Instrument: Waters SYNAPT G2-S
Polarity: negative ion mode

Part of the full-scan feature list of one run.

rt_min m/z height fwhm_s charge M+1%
16.83 315.183 9.5e2 248 - -
16.83 195.066 8.9e2 286 - -
16.83 249.187 8.8e2 78 - -
16.83 401.125 8.6e2 159 - -
16.83 237.111 8.5e2 203 - -
16.83 980.684 8.1e2 148 - -
16.83 431.189 7.5e2 254 - -
16.88 200.964 1.9e3 203 - -
16.88 976.897 1.3e3 26 - -
16.88 874.711 1.2e3 90 - -
16.88 156.981 7.3e2 232 - -
16.88 93.035 7.1e2 309 - -
16.96 134.895 2.6e3 232 - -
16.96 964.896 8.4e2 37 - -
17.01 116.921 1.2e3 353 - -
17.01 229.090 9.6e2 289 - -
17.01 990.913 8.1e2 18 - -
17.06 988.799 1.8e3 113 - -
17.06 873.709 1.7e3 107 - -
17.06 932.870 1.4e3 17 1 53
17.11 1004.930 8.7e2 12 - -
17.11 978.912 8.6e2 32 - -
17.11 283.192 8.5e2 271 - -
17.16 946.887 1.0e3 9 1 71
17.16 994.900 7.2e2 15 - -
17.16 960.899 6.9e2 29 - -
17.21 992.926 8.1e2 29 - -
17.21 142.980 7.5e2 315 - -
17.26 207.139 1.2e3 361 - -
17.26 874.712 1.1e3 20 - -
17.26 311.187 6.8e2 15 - -
17.44 397.228 8.6e2 379 - -
17.44 989.801 8.3e2 37 - -
17.49 989.797 9.8e2 128 - -
17.54 987.796 2.3e3 130 - -
17.54 988.932 8.5e2 17 - -
17.59 250.962 1.0e3 206 - -
17.59 379.158 7.7e2 379 - -
17.64 1059.836 1.7e3 96 1 80
17.64 716.477 7.1e2 315 - -
17.69 1101.884 2.6e3 104 - -
17.79 173.082 7.4e2 210 - -
17.84 295.952 1.4e3 206 - -
17.97 286.862 7.4e2 210 - -
18.02 219.103 1.1e3 168 - -
18.07 230.900 1.2e3 200 - -
18.07 269.213 1.0e3 370 - -
18.12 1102.886 2.4e3 104 1 67
18.12 806.630 1.1e3 72 - -
18.17 241.145 1.0e3 364 - -
18.22 381.233 7.9e2 370 - -
18.33 92.928 9.0e2 184 - -
18.40 179.072 9.6e2 245 - -
18.45 307.195 9.0e2 387 - -
18.50 180.991 8.4e2 151 - -
18.50 267.146 7.3e2 87 - -
18.56 101.934 1.0e3 248 - -
18.56 340.941 9.9e2 148 1 34
18.56 381.175 7.9e2 139 - -
18.61 100.933 5.4e3 370 - -
18.61 250.146 9.0e2 248 - -
18.61 121.029 7.5e2 277 - -
18.66 231.932 9.4e2 145 - -
18.66 791.494 9.2e2 186 - -
18.66 206.994 7.0e2 232 - -
18.71 139.007 5.7e3 358 - -
18.71 950.678 8.9e2 379 1 48
18.71 441.303 6.8e2 297 - -
18.76 266.152 1.8e3 370 - -
18.76 136.892 9.1e2 232 - -
18.76 94.925 7.9e2 197 - -
18.81 200.859 7.4e2 116 - -
18.81 230.987 7.1e2 361 - -
18.89 288.859 7.6e2 113 - -
18.94 265.149 1.2e4 381 - -
18.94 228.904 1.6e3 210 - -
18.99 96.960 1.4e3 373 - -
18.99 128.036 1.3e3 245 - -
18.99 297.021 8.4e2 159 - -
19.04 465.307 2.8e3 96 1 31
19.04 298.888 1.2e3 206 - -
19.14 296.891 1.6e3 216 - -
19.19 432.867 7.3e2 219 - -
19.24 162.893 1.1e3 213 - -
19.29 204.941 1.4e3 93 - -
19.29 202.940 1.1e3 29 - -
19.29 160.892 9.1e2 213 - -
19.29 198.942 8.3e2 110 - -
19.29 500.854 8.1e2 125 - -
19.29 159.894 7.7e2 254 - -
19.29 636.829 7.3e2 23 - -
19.37 238.933 7.2e3 32 - -
19.37 306.920 6.8e3 23 - -
19.37 102.957 4.4e3 216 - -
19.37 374.908 3.6e3 20 - -
19.37 442.896 3.4e3 20 - -
19.37 510.884 2.6e3 20 - -
19.37 240.929 2.3e3 38 - -
19.37 170.945 2.2e3 222 - -
19.37 308.917 2.1e3 26 - -
19.37 578.872 2.0e3 20 - -
19.37 526.858 1.4e3 17 - -
19.37 458.869 1.3e3 26 - -
19.37 646.860 1.3e3 20 - -
19.37 376.905 1.2e3 20 - -
19.37 104.954 1.2e3 216 - -
19.37 724.874 1.0e3 17 - -
19.37 201.941 9.2e2 81 - -
19.37 444.893 8.2e2 23 - -
19.37 562.900 8.1e2 17 - -
19.37 322.894 8.0e2 23 - -
19.37 265.951 7.9e2 20 - -
19.37 494.913 7.5e2 14 - -
19.37 512.882 7.4e2 20 - -
19.37 782.836 7.4e2 23 - -
19.37 714.846 7.4e2 20 - -
19.37 620.857 7.2e2 17 - -
19.42 248.961 3.6e4 17 1 5
19.42 112.986 2.9e4 20 1 3
19.42 316.949 2.5e4 17 1 5
19.42 180.973 1.4e4 17 1 5
19.42 384.937 1.1e4 17 1 6
19.42 452.925 9.4e3 17 1 7
19.42 520.912 6.1e3 17 1 12
19.42 588.900 3.9e3 17 - -
19.42 332.923 3.4e3 20 - -
19.42 536.886 3.1e3 14 - -
19.42 468.899 3.0e3 14 - -
19.42 604.874 2.7e3 14 - -
19.42 400.911 2.6e3 14 - -
19.42 264.936 1.8e3 23 - -
19.42 656.888 1.6e3 17 - -
19.42 157.012 1.6e3 20 - -
19.42 672.862 1.5e3 14 - -
19.42 292.988 1.4e3 17 - -
19.42 594.846 1.4e3 17 - -
19.42 225.000 1.2e3 311 - -
19.42 426.926 1.2e3 17 - -
19.42 620.847 1.0e3 14 - -
19.42 662.834 1.0e3 17 - -
19.42 552.863 9.9e2 14 - -
19.42 740.850 9.5e2 14 - -
19.42 360.976 8.4e2 23 - -
19.42 688.839 8.2e2 14 - -
19.42 730.822 8.1e2 17 - -
19.42 484.876 7.8e2 14 - -
19.42 390.883 7.7e2 20 - -
19.42 290.949 7.7e2 20 - -
19.42 333.939 7.0e2 23 - -
19.47 378.919 1.5e3 23 - -
19.47 362.941 1.3e3 15 - -
19.47 89.024 1.2e3 44 - -
19.47 458.872 8.8e2 26 - -
19.52 226.966 1.9e3 20 1 26
19.52 310.932 1.3e3 23 - -
19.52 1063.653 1.1e3 34 1 83
19.52 254.917 9.8e2 15 - -
19.57 173.031 1.2e3 21 - -
19.57 130.984 9.3e2 21 - -
19.57 187.083 7.2e2 18 - -
